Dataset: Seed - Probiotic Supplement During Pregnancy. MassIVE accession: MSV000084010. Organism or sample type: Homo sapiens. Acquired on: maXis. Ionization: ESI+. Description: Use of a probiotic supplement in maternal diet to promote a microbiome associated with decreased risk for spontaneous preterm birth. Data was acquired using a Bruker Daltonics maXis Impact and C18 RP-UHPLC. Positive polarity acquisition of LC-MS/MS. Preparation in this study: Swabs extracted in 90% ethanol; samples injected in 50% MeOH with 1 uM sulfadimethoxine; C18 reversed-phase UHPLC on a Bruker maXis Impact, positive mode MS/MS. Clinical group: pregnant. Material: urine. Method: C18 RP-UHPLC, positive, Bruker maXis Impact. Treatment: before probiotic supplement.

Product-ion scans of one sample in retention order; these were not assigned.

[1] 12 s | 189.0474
Ion m/z,I
83.011,0.312
84.010,0.046
84.960,0.032
85.025,0.122
86.994,0.030
100.036,0.030
101.020,1.000
102.023,0.070
103.020,0.105
105.004,0.032
110.008,0.032
111.017,0.193
119.032,0.682
120.032,0.037
121.028,0.080
129.015,0.367
130.015,0.035
137.041,0.288
138.043,0.067
139.042,0.030
143.042,0.071
147.026,0.273
148.029,0.063
161.053,0.029
165.039,0.032

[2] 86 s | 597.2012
Ion m/z,I
146.061,0.067
159.092,0.026
188.072,1.000
189.075,0.120
205.098,0.544
206.101,0.081

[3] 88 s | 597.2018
Ion m/z,I
146.062,0.060
159.092,0.021
188.072,1.000
189.075,0.109
205.098,0.435
206.102,0.071

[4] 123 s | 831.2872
Ion m/z,I
130.050,0.028
259.076,0.333
260.080,0.040
265.118,0.076
277.089,0.294
278.090,0.039
303.075,0.022
309.086,0.086
344.128,0.301
345.130,0.049
346.128,0.020
377.117,0.025
395.127,0.035
431.127,0.022
461.187,0.036
462.172,0.067
463.172,0.020
479.197,0.194
480.202,0.050
523.187,0.203
524.190,0.056
553.184,0.025
567.177,1.000
568.178,0.303
569.182,0.048

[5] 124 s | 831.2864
Ion m/z,I
259.077,0.270
260.079,0.060
265.120,0.041
277.087,0.300
278.090,0.033
309.083,0.074
344.128,0.247
345.132,0.058
362.140,0.029
377.118,0.028
395.129,0.041
435.123,0.031
462.168,0.038
479.198,0.187
480.199,0.044
523.185,0.145
524.185,0.035
550.157,0.022
553.187,0.026
567.176,1.000
568.179,0.299
569.179,0.072

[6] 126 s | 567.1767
Ion m/z,I
130.051,0.146
142.017,0.034
188.040,0.030
192.037,0.021
206.049,0.029
210.046,0.023
215.018,0.073
227.075,0.022
242.045,0.034
247.108,0.024
259.076,1.000
260.080,0.128
261.072,0.021
265.120,0.034
277.039,0.022
277.087,0.705
278.089,0.069
287.104,0.083
288.106,0.022
295.095,0.022
301.082,0.027
303.075,0.369
304.078,0.035
304.123,0.057
305.069,0.023
312.075,0.023
344.130,0.146
345.118,0.056
377.114,0.023
395.131,0.031
462.177,0.022
479.199,0.057
523.189,0.038
567.179,0.116

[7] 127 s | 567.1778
Ion m/z,I
97.992,0.052
124.005,0.033
130.049,0.097
142.018,0.052
147.078,0.032
188.039,0.052
188.077,0.033
192.032,0.038
206.049,0.046
215.018,0.169
242.047,0.036
248.089,0.034
259.077,1.000
260.081,0.140
261.075,0.044
265.117,0.058
277.087,0.645
278.090,0.134
281.149,0.034
287.102,0.111
295.100,0.041
301.126,0.034
303.073,0.303
304.074,0.046
304.130,0.064
306.144,0.053
307.040,0.038
312.066,0.046
327.099,0.050
344.129,0.196
345.128,0.063
395.132,0.046
479.197,0.060
480.195,0.033
524.193,0.032
567.174,0.129

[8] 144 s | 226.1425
Ion m/z,I
65.039,0.040
84.961,0.024
91.055,0.027
107.049,0.041
114.067,0.027
119.048,0.042
120.007,0.042
121.030,0.159
121.102,0.024
123.079,0.024
137.060,0.039
149.023,1.000
150.028,0.132
151.033,0.027
164.074,0.028
175.037,0.024
192.041,0.025
196.133,0.024

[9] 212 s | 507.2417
Ion m/z,I
130.051,0.031
201.165,0.054
265.105,0.046
271.167,0.027
293.149,0.130
331.210,1.000
332.214,0.161
333.214,0.026
507.239,0.055

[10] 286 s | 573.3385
Ion m/z,I
135.117,0.025
141.019,0.080
147.117,0.034
149.134,0.026
159.029,0.028
161.133,0.043
175.149,0.040
257.227,1.000
258.231,0.216
283.242,0.247
284.246,0.066
301.254,0.105
302.258,0.024

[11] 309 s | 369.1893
Ion m/z,I
105.070,0.061
113.041,0.039
119.086,0.042
171.030,0.051
231.050,0.114
232.051,0.042
325.174,0.035
369.187,1.000

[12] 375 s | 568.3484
Ion m/z,I
93.069,0.042
107.086,0.050
109.102,0.031
119.088,0.043
121.103,0.088
133.102,0.033
135.119,0.049
147.118,0.203
149.135,0.063
163.148,0.049
175.148,0.037
195.141,0.046
201.165,0.108
215.182,0.043
223.169,0.028
226.166,0.030
229.194,0.054
235.169,0.042
243.210,0.097
249.184,0.052
257.226,0.035
261.187,0.064
263.199,0.151
264.205,0.040
275.198,0.040
321.269,0.054
327.117,0.029
339.270,0.079
357.279,1.000
358.282,0.294
397.273,0.049

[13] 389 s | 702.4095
Ion m/z,I
227.205,0.076
644.010,1.000
645.022,0.172
699.404,0.041
702.408,0.409

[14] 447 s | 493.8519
Ion m/z,I
99.081,0.284
117.090,0.960
157.122,0.388
175.131,0.619
233.172,0.516
255.155,0.298
313.199,0.337
331.212,0.758
332.217,0.205
372.255,0.188
389.248,1.000
429.285,0.223
430.282,0.188
447.296,0.637
448.302,0.212

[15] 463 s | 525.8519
Ion m/z,I
81.032,0.059
99.085,0.035
117.090,0.070
157.102,0.044
175.135,0.082
186.123,0.061
233.176,0.074
313.200,0.129
331.210,0.094
332.213,0.038
371.243,0.094
389.253,0.202
390.248,0.032
445.282,0.075
447.295,0.292
448.298,0.039
487.336,0.050
488.320,0.031
503.329,0.036
505.331,0.146
506.344,0.083
522.615,0.036
525.853,1.000

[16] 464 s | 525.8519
Ion m/z,I
81.031,0.048
117.093,0.100
175.137,0.049
233.174,0.096
273.170,0.081
313.197,0.140
319.107,0.049
331.211,0.124
371.240,0.085
389.252,0.252
390.253,0.101
447.296,0.205
448.302,0.117
503.322,0.081
505.334,0.120
506.334,0.055
525.851,1.000

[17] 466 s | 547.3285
Ion m/z,I
263.048,0.057
319.111,0.324
320.113,0.062
375.173,1.000
376.177,0.192
377.173,0.042
431.235,0.317
432.241,0.148
487.295,0.099
488.297,0.023
509.279,0.129

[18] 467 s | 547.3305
Ion m/z,I
263.046,0.098
319.111,0.271
320.112,0.057
337.118,0.026
375.173,1.000
376.177,0.253
377.179,0.030
431.235,0.385
432.237,0.046
487.301,0.100
488.303,0.075
509.279,0.087
510.281,0.022

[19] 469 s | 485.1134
Ion m/z,I
263.047,0.198
319.112,0.349
375.173,0.691
376.185,0.040
485.110,1.000

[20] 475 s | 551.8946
Ion m/z,I
81.029,0.190
87.046,0.269
99.083,0.357
101.098,0.292
108.086,0.351
115.074,0.317
117.091,1.000
118.094,0.192
137.107,0.161
157.105,0.410
157.123,0.459
175.134,0.918
197.115,0.146
216.934,0.178
233.174,0.783
234.176,0.144
291.214,0.226
313.198,0.533
331.210,0.406
371.245,0.205
389.251,0.958
390.260,0.222
447.295,0.711
448.304,0.402
505.332,0.693
506.340,0.220
509.274,0.146

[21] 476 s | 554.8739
Ion m/z,I
117.091,0.111
175.132,0.122
186.125,0.049
227.128,0.034
233.176,0.063
255.161,0.087
313.202,0.056
331.212,0.112
371.245,0.041
372.251,0.032
389.250,0.251
390.257,0.054
429.282,0.044
447.293,0.241
448.294,0.114
449.304,0.033
487.332,0.052
503.319,0.038
505.338,0.171
506.346,0.035
551.629,0.054
552.639,0.041
554.872,1.000

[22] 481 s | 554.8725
Ion m/z,I
90.980,0.069
117.091,0.131
175.137,0.096
227.129,0.082
331.216,0.194
371.247,0.094
389.251,0.320
445.275,0.061
447.293,0.207
497.277,0.069
505.335,0.146
506.338,0.068
551.635,0.077
551.857,0.060
554.873,1.000

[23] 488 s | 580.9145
Ion m/z,I
87.044,0.197
115.078,0.344
117.092,0.585
157.123,0.424
175.133,0.709
233.175,0.439
313.201,0.554
331.204,0.337
371.242,0.217
387.239,0.246
389.247,1.000
390.259,0.381
429.286,0.204
445.284,0.211
447.295,0.794
448.301,0.248
505.331,0.435
563.372,0.450

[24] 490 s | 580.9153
Ion m/z,I
87.045,0.107
99.082,0.217
108.085,0.099
115.075,0.123
117.092,1.000
132.989,0.057
137.106,0.094
157.108,0.135
157.123,0.240
175.134,0.783
176.141,0.097
186.125,0.079
197.112,0.061
233.175,0.315
234.183,0.090
291.211,0.078
292.223,0.064
309.229,0.072
313.200,0.319
331.212,0.342
371.243,0.165
389.254,0.593
390.259,0.186
391.262,0.072
425.311,0.089
429.281,0.132
445.276,0.126
447.293,0.628
448.297,0.198
505.336,0.639
506.341,0.135
561.368,0.092
563.375,0.299
564.377,0.140

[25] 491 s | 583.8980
Ion m/z,I
81.031,0.027
117.091,0.086
157.105,0.024
157.122,0.038
158.125,0.021
175.133,0.074
233.179,0.028
255.157,0.016
291.218,0.015
313.200,0.058
314.205,0.026
331.211,0.088
371.244,0.024
372.261,0.018
387.240,0.016
389.254,0.194
390.251,0.052
429.279,0.031
445.279,0.027
447.294,0.214
448.300,0.057
449.299,0.017
487.326,0.026
503.321,0.032
505.333,0.152
506.341,0.040
561.355,0.024
563.379,0.104
564.376,0.031
565.375,0.016
583.895,1.000

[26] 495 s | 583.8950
Ion m/z,I
81.033,0.033
117.092,0.257
157.106,0.080
175.135,0.079
233.175,0.036
313.201,0.091
331.213,0.123
371.239,0.040
389.253,0.258
390.258,0.082
445.273,0.034
447.289,0.200
448.300,0.051
505.334,0.194
506.340,0.060
561.358,0.037
563.373,0.100
583.894,1.000

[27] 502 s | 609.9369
Ion m/z,I
81.034,0.258
108.085,0.325
115.076,0.471
117.091,0.763
157.124,0.488
175.134,0.702
186.125,0.553
215.143,0.285
233.174,0.458
313.203,0.569
331.206,0.349
371.238,0.376
389.250,0.556
390.263,0.339
429.276,0.261
447.293,1.000
505.334,0.695
563.372,0.675

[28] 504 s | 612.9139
Ion m/z,I
81.032,0.020
115.076,0.022
117.092,0.158
157.103,0.058
157.122,0.036
175.135,0.069
186.123,0.044
215.143,0.024
233.172,0.039
244.165,0.015
255.160,0.022
273.166,0.027
283.267,0.016
313.204,0.043
314.195,0.018
331.211,0.061
332.213,0.018
371.245,0.031
389.255,0.190
390.256,0.036
429.280,0.019
445.281,0.021
447.293,0.149
448.296,0.046
449.300,0.027
503.313,0.021
505.334,0.131
506.337,0.032
545.365,0.020
561.361,0.020
563.381,0.069
564.378,0.039
611.217,0.015
612.915,1.000

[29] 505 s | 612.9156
Ion m/z,I
81.032,0.023
115.077,0.018
117.093,0.100
157.104,0.030
157.123,0.029
159.140,0.012
175.133,0.077
186.123,0.056
233.177,0.035
255.159,0.027
273.172,0.021
283.264,0.013
291.223,0.016
301.208,0.021
313.202,0.077
314.204,0.012
329.194,0.012
331.210,0.083
371.239,0.030
372.247,0.015
387.232,0.016
389.253,0.216
390.253,0.038
391.258,0.012
429.280,0.015
445.276,0.024
447.295,0.215
448.300,0.052
487.325,0.024
503.319,0.021
505.332,0.141
506.340,0.056
563.380,0.109
564.382,0.035
603.415,0.015
612.915,1.000

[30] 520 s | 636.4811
Ion m/z,I
87.046,0.179
99.080,0.174
101.096,0.103
108.086,0.360
117.091,0.815
137.107,0.101
157.102,0.128
157.123,0.147
166.127,0.136
175.134,1.000
186.124,0.129
204.156,0.141
215.163,0.124
233.176,0.496
255.158,0.112
283.265,0.124
311.302,0.164
313.201,0.325
314.205,0.110
331.210,0.203
367.274,0.105
371.240,0.161
389.252,0.846
390.260,0.168
425.313,0.106
429.282,0.109
447.296,0.676
448.294,0.115
487.323,0.131
503.315,0.145
505.335,0.628
506.336,0.237
563.378,0.569
564.384,0.145
621.417,0.387
622.415,0.132
